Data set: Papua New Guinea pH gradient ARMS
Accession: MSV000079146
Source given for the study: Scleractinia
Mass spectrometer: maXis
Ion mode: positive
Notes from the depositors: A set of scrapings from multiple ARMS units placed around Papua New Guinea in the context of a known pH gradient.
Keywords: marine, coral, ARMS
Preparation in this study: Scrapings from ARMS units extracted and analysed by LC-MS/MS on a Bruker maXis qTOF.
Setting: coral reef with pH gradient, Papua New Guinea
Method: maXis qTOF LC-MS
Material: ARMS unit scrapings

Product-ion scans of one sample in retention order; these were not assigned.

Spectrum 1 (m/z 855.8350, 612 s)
151.021; 0.17
158.961; 0.33
159.961; 0.14
174.957; 0.14
225.102; 0.18
226.950; 1.00
242.927; 0.15
266.174; 0.18
294.949; 0.15
310.922; 0.19
311.928; 0.16
313.946; 0.22
326.895; 0.15
344.214; 0.15
352.904; 0.19
362.926; 0.47
363.933; 0.17
379.922; 0.30
433.942; 0.16
446.906; 0.17
447.905; 0.64
469.358; 0.22
498.915; 0.26
514.888; 0.17
515.880; 0.19
529.453; 0.15
556.811; 0.26
584.883; 0.20
593.322; 0.19
650.939; 0.18
651.894; 0.21
676.865; 0.16
718.585; 0.16
726.792; 0.16
800.826; 0.14
829.852; 0.14

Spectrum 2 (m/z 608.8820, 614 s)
129.985; 0.08
133.984; 0.08
151.973; 0.05
158.962; 0.14
195.093; 0.09
200.909; 0.08
200.950; 1.00
200.982; 0.15
201.957; 0.08
202.957; 0.07
226.946; 0.28
227.947; 0.07
243.122; 0.07
265.957; 0.17
268.937; 0.07
268.960; 0.09
269.965; 0.07
270.978; 0.07
271.137; 0.10
289.150; 0.07
310.912; 0.06
317.896; 0.09
320.862; 0.08
325.212; 0.10
331.229; 0.09
332.230; 0.08
336.920; 0.36
338.923; 0.06
350.235; 0.07
351.185; 0.07
366.910; 0.11
469.804; 0.07
576.373; 0.06
605.481; 0.05
606.392; 0.06
606.466; 0.05

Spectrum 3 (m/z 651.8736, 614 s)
106.950; 0.13
107.984; 0.14
129.992; 0.13
137.135; 0.19
145.061; 0.15
174.943; 0.13
193.193; 0.13
197.975; 0.20
200.949; 0.24
218.918; 0.17
219.056; 0.13
226.953; 1.00
242.926; 0.16
243.940; 0.14
251.238; 0.18
255.158; 0.13
265.962; 0.22
281.265; 0.13
291.160; 0.15
308.254; 0.15
309.020; 0.13
310.933; 0.18
311.924; 0.29
320.869; 0.13
336.926; 0.18
360.843; 0.16
362.880; 0.16
362.921; 0.19
374.154; 0.17
376.866; 0.16
378.990; 0.15
388.847; 0.16
472.907; 0.13
499.342; 0.13
517.761; 0.13
649.445; 0.16

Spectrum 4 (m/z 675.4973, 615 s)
90.974; 0.14
129.991; 0.27
158.962; 0.25
200.956; 0.50
226.950; 0.50
232.913; 0.11
243.940; 0.13
264.929; 0.13
265.963; 0.34
284.915; 0.15
304.214; 0.12
311.109; 0.11
311.934; 0.15
324.928; 0.11
332.266; 0.11
336.927; 0.78
337.935; 0.10
362.917; 0.34
379.924; 0.11
403.072; 0.14
404.903; 0.10
404.935; 0.10
422.258; 0.12
435.280; 0.11
447.904; 0.11
449.217; 0.16
471.359; 0.11
472.933; 0.12
493.325; 0.15
498.893; 0.12
514.916; 0.12
583.875; 0.12
605.417; 0.13
672.277; 0.13
673.526; 0.14
675.492; 1.00

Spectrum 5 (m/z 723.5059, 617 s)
175.957; 0.15
200.955; 0.12
226.951; 0.43
227.952; 0.12
310.939; 0.19
334.956; 0.11
336.945; 0.12
353.128; 0.12
362.928; 0.26
366.911; 0.14
369.201; 0.12
379.908; 0.28
401.943; 0.29
404.915; 0.14
407.267; 0.12
430.914; 0.12
448.906; 0.12
453.158; 0.12
469.284; 0.17
472.921; 0.26
473.839; 0.10
474.931; 0.10
476.872; 0.13
490.890; 0.10
507.336; 0.14
515.866; 0.11
553.032; 0.16
582.887; 0.13
588.160; 0.10
609.884; 0.12
612.191; 0.14
674.821; 0.19
686.530; 0.14
719.108; 0.11
721.494; 0.13
723.499; 1.00

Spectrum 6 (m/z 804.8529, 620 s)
158.965; 0.16
174.932; 0.19
198.958; 0.25
226.952; 1.00
227.960; 0.19
228.951; 0.15
249.157; 0.21
265.981; 0.16
294.979; 0.15
300.974; 0.18
362.926; 0.88
362.983; 0.18
363.924; 0.15
378.909; 0.20
413.261; 0.20
430.914; 0.49
430.944; 0.26
437.197; 0.19
463.910; 0.15
464.882; 0.19
498.904; 0.15
499.926; 0.19
515.893; 0.16
521.291; 0.14
530.872; 0.18
531.024; 0.15
532.883; 0.18
542.931; 0.16
599.845; 0.15
601.879; 0.15
666.836; 0.20
676.875; 0.18
702.880; 0.26
706.150; 0.17
762.805; 0.16
770.859; 0.18

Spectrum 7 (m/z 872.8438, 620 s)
158.966; 0.25
226.954; 1.00
228.963; 0.13
252.169; 0.13
263.119; 0.19
265.977; 0.12
362.921; 0.14
396.919; 0.15
430.917; 0.26
432.911; 0.16
437.189; 0.12
472.903; 0.15
491.909; 0.15
498.896; 0.19
516.879; 0.13
531.891; 0.14
566.892; 0.23
586.491; 0.12
587.499; 0.16
608.989; 0.15
634.864; 0.16
635.885; 0.12
666.810; 0.12
667.859; 0.19
668.842; 0.14
691.288; 0.13
702.872; 0.23
709.862; 0.13
740.267; 0.13
793.791; 0.13
805.429; 0.16
837.070; 0.13
838.849; 0.17
846.795; 0.12
854.841; 0.13
868.564; 0.18

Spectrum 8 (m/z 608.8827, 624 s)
91.121; 0.06
154.118; 0.09
158.963; 0.19
164.920; 0.08
165.916; 0.10
183.062; 0.08
184.884; 0.07
197.989; 0.08
200.952; 1.00
226.951; 0.15
234.996; 0.09
242.929; 0.05
243.931; 0.10
265.963; 0.06
267.152; 0.05
270.984; 0.12
271.204; 0.06
310.931; 0.08
324.843; 0.06
336.926; 0.22
339.159; 0.07
353.177; 0.07
362.926; 0.08
366.229; 0.06
378.929; 0.07
379.913; 0.06
402.846; 0.05
404.909; 0.08
405.233; 0.05
419.247; 0.10
471.356; 0.08
473.328; 0.08
476.877; 0.06
541.254; 0.07
583.906; 0.05
605.409; 0.08

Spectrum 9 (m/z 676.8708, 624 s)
106.949; 0.15
135.000; 0.18
158.962; 0.16
190.045; 0.13
197.981; 0.15
200.951; 0.43
226.950; 0.82
242.924; 0.12
265.960; 0.28
268.973; 0.15
270.978; 0.18
294.947; 0.15
311.925; 0.13
324.165; 0.15
336.927; 1.00
337.925; 0.27
362.935; 0.35
363.925; 0.15
379.910; 0.13
400.914; 0.19
401.951; 0.14
402.925; 0.14
404.911; 0.39
430.913; 0.19
431.983; 0.15
469.916; 0.14
472.901; 0.82
473.354; 0.12
511.919; 0.13
513.032; 0.17
540.888; 0.31
540.977; 0.13
543.934; 0.14
637.431; 0.12
657.592; 0.14
673.451; 0.12

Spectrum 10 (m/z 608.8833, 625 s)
104.994; 0.06
158.971; 0.07
165.088; 0.06
174.954; 0.08
197.972; 0.06
200.955; 1.00
202.014; 0.05
202.960; 0.05
226.953; 0.27
239.970; 0.06
243.936; 0.06
265.968; 0.13
270.979; 0.05
282.321; 0.06
283.268; 0.09
294.943; 0.10
298.928; 0.06
308.951; 0.07
327.201; 0.05
336.930; 0.06
337.867; 0.04
352.251; 0.06
378.910; 0.04
379.914; 0.06
404.922; 0.05
405.912; 0.06
408.024; 0.05
430.909; 0.05
447.913; 0.06
449.237; 0.06
471.337; 0.11
472.334; 0.07
472.364; 0.05
528.493; 0.05
590.733; 0.05
606.897; 0.06

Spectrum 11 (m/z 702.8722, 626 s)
90.976; 0.06
90.993; 0.05
158.964; 0.21
205.114; 0.06
226.953; 0.64
227.956; 0.12
242.929; 0.05
250.182; 0.07
265.959; 0.05
270.984; 0.05
280.108; 0.06
294.941; 0.20
329.129; 0.05
352.889; 0.06
362.932; 0.57
363.003; 0.06
363.928; 0.11
363.971; 0.06
364.944; 0.08
366.946; 0.05
371.236; 0.07
424.881; 0.05
430.917; 1.00
431.924; 0.09
495.330; 0.05
498.834; 0.06
498.909; 0.26
566.899; 0.13
567.889; 0.06
595.356; 0.06
634.865; 0.08
634.968; 0.08
636.444; 0.06
637.297; 0.06
682.761; 0.05
700.831; 0.05

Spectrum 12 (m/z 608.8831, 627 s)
129.991; 0.15
135.003; 0.13
158.965; 0.12
171.139; 0.16
174.940; 0.11
197.975; 0.13
200.954; 1.00
201.959; 0.14
202.959; 0.20
226.955; 0.55
239.964; 0.10
242.942; 0.14
265.966; 0.32
268.971; 0.16
270.978; 0.20
283.271; 0.12
289.174; 0.10
291.877; 0.13
294.942; 0.10
295.329; 0.10
310.923; 0.12
311.932; 0.12
327.212; 0.15
330.155; 0.12
336.928; 0.28
352.882; 0.11
362.937; 0.14
363.925; 0.10
375.952; 0.15
393.182; 0.12
471.326; 0.10
472.364; 0.13
539.414; 0.10
565.567; 0.13
606.464; 0.13
606.503; 0.11

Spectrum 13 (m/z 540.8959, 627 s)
124.052; 0.09
129.987; 0.11
133.079; 0.09
135.006; 0.10
156.040; 0.09
158.964; 0.19
158.983; 0.07
197.972; 0.09
200.955; 1.00
201.959; 0.10
202.203; 0.06
204.226; 0.07
226.949; 0.37
228.945; 0.11
243.944; 0.13
264.934; 0.06
265.961; 0.10
266.992; 0.08
279.160; 0.11
281.993; 0.09
310.927; 0.08
311.183; 0.13
333.164; 0.08
334.258; 0.09
336.923; 0.09
395.102; 0.07
400.855; 0.07
415.961; 0.10
420.279; 0.10
429.002; 0.07
471.359; 0.12
497.297; 0.07
510.336; 0.10
537.604; 0.08
539.215; 0.08
539.368; 0.12

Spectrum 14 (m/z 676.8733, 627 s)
106.956; 0.18
129.991; 0.33
135.003; 0.15
158.964; 0.15
200.952; 1.00
215.083; 0.17
226.952; 0.61
243.937; 0.22
265.959; 0.33
270.981; 0.15
294.946; 0.19
325.069; 0.14
336.925; 0.25
337.939; 0.16
339.009; 0.23
362.926; 0.22
362.969; 0.15
378.906; 0.14
379.914; 0.19
385.915; 0.14
391.877; 0.14
401.940; 0.14
403.943; 0.19
404.919; 0.25
405.919; 0.16
406.910; 0.15
423.340; 0.18
447.895; 0.20
449.907; 0.18
471.349; 0.17
490.900; 0.14
514.901; 0.15
516.903; 0.14
516.966; 0.18
540.913; 0.19
612.862; 0.15

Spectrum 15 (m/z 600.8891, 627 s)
140.955; 0.11
158.966; 0.31
200.961; 0.09
226.955; 1.00
227.957; 0.15
228.942; 0.16
230.233; 0.12
249.167; 0.16
265.959; 0.10
283.004; 0.13
294.937; 0.10
311.029; 0.15
336.923; 0.10
362.933; 0.56
365.963; 0.19
378.913; 0.13
394.888; 0.11
395.890; 0.11
396.910; 0.10
430.912; 0.34
430.960; 0.12
437.199; 0.09
442.307; 0.15
462.866; 0.10
465.031; 0.10
465.197; 0.11
465.241; 0.13
498.910; 0.12
499.901; 0.13
533.054; 0.09
540.885; 0.11
552.341; 0.12
563.349; 0.14
566.898; 0.20
598.390; 0.12
599.354; 0.11

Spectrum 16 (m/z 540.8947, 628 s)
90.981; 0.16
129.964; 0.16
129.989; 0.25
135.000; 0.14
158.964; 0.19
163.076; 0.12
163.153; 0.12
184.902; 0.17
199.968; 0.10
200.955; 1.00
201.954; 0.08
226.954; 0.10
228.042; 0.12
239.973; 0.15
243.038; 0.08
265.960; 0.13
310.022; 0.04
336.934; 0.12
337.935; 0.11
344.926; 0.14
378.917; 0.09
382.174; 0.14
448.738; 0.13
471.218; 0.11
496.311; 0.12
507.489; 0.14
539.307; 0.10

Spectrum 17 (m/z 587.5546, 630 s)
120.985; 0.09
145.108; 0.11
158.967; 0.26
198.077; 0.09
200.952; 0.37
226.953; 0.37
228.959; 0.09
244.921; 0.12
265.963; 0.23
270.969; 0.13
315.193; 0.11
336.928; 0.13
362.929; 0.28
379.931; 0.11
381.317; 0.09
381.908; 0.11
398.923; 0.12
399.185; 0.10
401.938; 0.09
404.912; 0.13
426.181; 0.12
430.217; 0.08
430.908; 0.09
432.917; 0.09
469.912; 0.12
474.947; 0.09
497.898; 0.10
538.903; 0.10
540.896; 0.11
544.267; 0.11
567.848; 0.12
571.901; 0.11
572.005; 0.09
584.559; 0.10
585.451; 0.08
587.547; 1.00

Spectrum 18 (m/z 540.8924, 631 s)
107.966; 0.21
129.986; 0.25
132.988; 0.16
142.938; 0.34
158.962; 0.19
173.077; 0.10
180.898; 0.14
197.972; 0.07
200.952; 1.00
201.952; 0.09
202.963; 0.22
203.831; 0.12
216.918; 0.13
226.952; 0.14
227.960; 0.17
229.000; 0.07
242.917; 0.15
252.957; 0.06
255.130; 0.12
265.962; 0.09
268.943; 0.12
270.974; 0.13
294.928; 0.07
336.952; 0.06
367.156; 0.15
371.235; 0.11
380.957; 0.10
425.221; 0.07
470.824; 0.09
523.237; 0.09
539.241; 0.12

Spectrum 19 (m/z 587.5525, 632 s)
123.118; 0.22
129.989; 0.18
158.960; 0.24
200.950; 0.37
226.950; 1.00
227.958; 0.20
243.935; 0.18
245.055; 0.16
250.257; 0.19
264.917; 0.19
265.972; 0.14
285.085; 0.26
292.206; 0.15
294.934; 0.19
313.274; 0.14
336.918; 0.15
343.001; 0.12
362.682; 0.21
385.174; 0.08
404.915; 0.13
411.170; 0.23
421.162; 0.13
430.914; 0.16
434.897; 0.12
451.234; 0.15
459.388; 0.18
488.153; 0.18
519.386; 0.09
521.402; 0.11
554.373; 0.16
554.874; 0.19
578.710; 0.09
580.521; 0.10
581.183; 0.11
586.010; 0.15

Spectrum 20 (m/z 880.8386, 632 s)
158.960; 0.20
197.980; 0.14
226.950; 1.00
227.955; 0.16
232.888; 0.14
294.934; 0.33
336.917; 0.14
362.929; 0.29
363.923; 0.14
378.903; 0.26
404.907; 0.16
430.924; 0.21
470.921; 0.14
472.899; 0.14
498.908; 0.15
540.896; 0.25
566.969; 0.17
570.362; 0.17
583.080; 0.16
605.898; 0.23
608.874; 0.68
610.896; 0.17
616.350; 0.14
634.857; 0.14
638.855; 0.13
673.874; 0.22
676.851; 0.24
680.988; 0.14
742.831; 0.14
744.852; 0.15
752.774; 0.14
787.836; 0.14
812.883; 0.16
815.599; 0.16
877.773; 0.14
880.848; 0.14

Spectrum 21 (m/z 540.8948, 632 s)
90.974; 0.10
129.980; 0.12
135.000; 0.12
142.939; 0.14
158.960; 0.20
173.073; 0.09
174.951; 0.13
200.950; 1.00
201.948; 0.23
202.866; 0.06
205.830; 0.04
209.072; 0.06
214.905; 0.05
226.940; 0.19
232.084; 0.06
266.965; 0.07
278.245; 0.07
289.149; 0.05
291.890; 0.10
336.930; 0.09
390.882; 0.06
407.173; 0.06
409.099; 0.10
417.246; 0.10
474.890; 0.07
516.329; 0.09

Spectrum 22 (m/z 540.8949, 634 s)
129.985; 0.12
135.034; 0.11
158.960; 0.23
173.079; 0.13
200.949; 1.00
201.948; 0.21
202.951; 0.11
226.950; 0.59
239.088; 0.12
242.923; 0.09
265.960; 0.23
268.942; 0.07
270.979; 0.12
285.179; 0.15
330.845; 0.07
333.943; 0.08
336.925; 0.42
338.384; 0.05
338.831; 0.08
362.948; 0.08
363.927; 0.06
403.299; 0.08
404.911; 0.08
404.951; 0.10
406.916; 0.08
407.245; 0.09
430.889; 0.08
430.931; 0.08
448.984; 0.08
475.328; 0.09
483.297; 0.07
500.307; 0.07
538.595; 0.18
539.276; 0.10
539.328; 0.08
539.359; 0.12

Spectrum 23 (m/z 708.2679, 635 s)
164.919; 0.07
175.949; 0.06
181.086; 0.06
197.970; 0.07
200.948; 0.06
226.954; 0.25
228.955; 0.07
242.927; 0.09
255.977; 0.06
310.918; 0.06
348.240; 0.06
362.921; 0.06
363.922; 0.09
365.910; 0.06
404.930; 0.08
417.095; 0.07
430.913; 0.10
465.164; 0.06
472.914; 0.06
498.908; 0.07
499.937; 0.06
505.868; 0.08
515.910; 0.06
572.865; 0.06
667.240; 1.00
668.241; 0.57
668.715; 0.07
669.246; 0.30
669.363; 0.06
670.238; 0.13
671.243; 0.06
685.246; 0.10
688.514; 0.07
689.867; 0.06
705.450; 0.06
708.261; 0.16

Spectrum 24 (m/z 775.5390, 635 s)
158.963; 0.15
200.961; 0.20
226.950; 1.00
227.960; 0.15
228.946; 0.16
230.990; 0.17
234.914; 0.21
235.006; 0.15
242.921; 0.17
247.196; 0.18
265.962; 0.30
294.944; 0.16
311.929; 0.15
336.934; 0.16
337.172; 0.15
339.156; 0.15
343.189; 0.19
362.927; 0.45
363.930; 0.21
364.935; 0.22
369.054; 0.22
369.884; 0.22
379.286; 0.16
420.893; 0.20
430.916; 0.40
431.918; 0.17
432.917; 0.24
436.172; 0.18
437.190; 0.22
437.241; 0.16
498.923; 0.30
510.876; 0.18
537.922; 0.16
707.479; 0.24
715.894; 0.16
775.537; 0.67

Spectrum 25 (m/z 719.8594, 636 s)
106.949; 0.13
107.966; 0.11
158.969; 0.11
200.950; 0.12
216.924; 0.10
226.950; 1.00
227.952; 0.14
240.983; 0.11
242.932; 0.16
243.942; 0.14
265.961; 0.18
268.964; 0.13
273.171; 0.14
294.938; 0.14
311.928; 0.22
312.910; 0.14
312.956; 0.10
327.097; 0.11
362.930; 0.27
378.922; 0.12
379.422; 0.11
379.919; 0.20
409.303; 0.14
420.875; 0.14
430.914; 0.20
446.915; 0.10
447.907; 0.20
449.920; 0.10
462.901; 0.10
467.872; 0.13
472.891; 0.14
537.904; 0.12
598.838; 0.12
650.418; 0.13
650.859; 0.12
717.561; 0.15

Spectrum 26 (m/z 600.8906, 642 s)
103.900; 0.16
129.982; 0.11
158.962; 0.66
200.951; 0.11
210.132; 0.12
226.949; 1.00
228.956; 0.14
241.043; 0.14
243.056; 0.12
244.955; 0.12
254.900; 0.12
294.935; 0.34
295.933; 0.13
312.985; 0.13
326.896; 0.14
336.917; 0.14
357.196; 0.13
362.928; 0.45
363.942; 0.18
394.880; 0.12
396.929; 0.14
401.929; 0.13
404.907; 0.13
414.207; 0.16
430.911; 0.30
437.179; 0.11
484.913; 0.12
498.898; 0.11
499.910; 0.11
502.949; 0.15
506.182; 0.11
524.866; 0.12
533.413; 0.15
566.889; 0.23
582.864; 0.11
598.331; 0.14

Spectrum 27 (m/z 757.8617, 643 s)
158.960; 0.31
200.962; 0.13
226.949; 1.00
265.966; 0.26
270.973; 0.15
277.167; 0.22
336.943; 0.17
346.946; 0.17
352.893; 0.13
362.921; 0.28
362.970; 0.16
401.927; 0.15
418.935; 0.13
420.892; 0.28
421.905; 0.17
430.914; 0.51
431.906; 0.18
472.892; 0.20
489.887; 0.13
494.569; 0.15
556.865; 0.28
560.839; 0.15
566.909; 0.15
605.318; 0.14
605.873; 0.12
619.512; 0.15
625.858; 0.18
626.820; 0.13
635.891; 0.13
686.426; 0.15
692.467; 0.14
702.868; 0.15
741.877; 0.20
744.856; 0.14
750.810; 0.14
755.518; 0.13

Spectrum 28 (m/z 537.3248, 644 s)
103.005; 0.08
129.983; 0.20
142.096; 0.06
142.936; 1.00
156.100; 0.08
158.962; 0.11
174.953; 0.08
186.945; 0.10
197.967; 0.18
199.003; 0.07
200.949; 0.61
201.168; 0.07
216.919; 0.11
226.953; 0.23
230.923; 0.07
249.149; 0.09
265.954; 0.14
287.185; 0.08
295.128; 0.08
302.767; 0.07
331.159; 0.05
356.146; 0.09
363.800; 0.06
366.897; 0.10
374.930; 0.05
381.806; 0.06
388.202; 0.08
400.198; 0.05
409.798; 0.11
465.326; 0.09
474.893; 0.06
477.295; 0.34
478.304; 0.16
479.318; 0.12
503.805; 0.09
535.298; 0.07

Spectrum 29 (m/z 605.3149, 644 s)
129.986; 0.07
130.994; 0.10
142.937; 0.24
158.958; 0.19
158.990; 0.09
174.950; 0.09
184.890; 0.07
197.971; 0.10
200.950; 0.44
216.925; 0.09
226.948; 0.24
264.935; 0.09
265.962; 0.19
336.912; 0.10
353.930; 0.09
375.921; 0.07
377.049; 0.07
378.914; 0.07
379.922; 0.07
385.173; 0.08
394.893; 0.09
434.884; 0.09
447.230; 0.08
477.286; 0.08
516.314; 0.10
532.865; 0.09
537.314; 1.00
537.383; 0.12
538.319; 0.58
539.307; 0.18
541.305; 0.07
541.351; 0.08
541.569; 0.07
552.667; 0.09
555.393; 0.07
559.095; 0.07

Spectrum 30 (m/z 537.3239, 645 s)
104.991; 0.04
129.985; 0.08
142.938; 1.00
143.936; 0.05
144.932; 0.09
158.962; 0.07
167.003; 0.03
197.974; 0.05
200.950; 0.11
226.952; 0.08
265.959; 0.07
266.968; 0.05
282.269; 0.04
293.203; 0.05
299.315; 0.03
320.797; 0.03
325.150; 0.05
334.813; 0.03
353.179; 0.04
368.095; 0.03
379.264; 0.04
383.804; 0.06
401.259; 0.03
465.791; 0.03
477.293; 0.13
478.273; 0.03
479.329; 0.03
482.252; 0.03
489.798; 0.03
495.324; 0.04
516.338; 0.03
524.852; 0.03
534.419; 0.04
534.476; 0.03
535.315; 0.03
535.460; 0.04
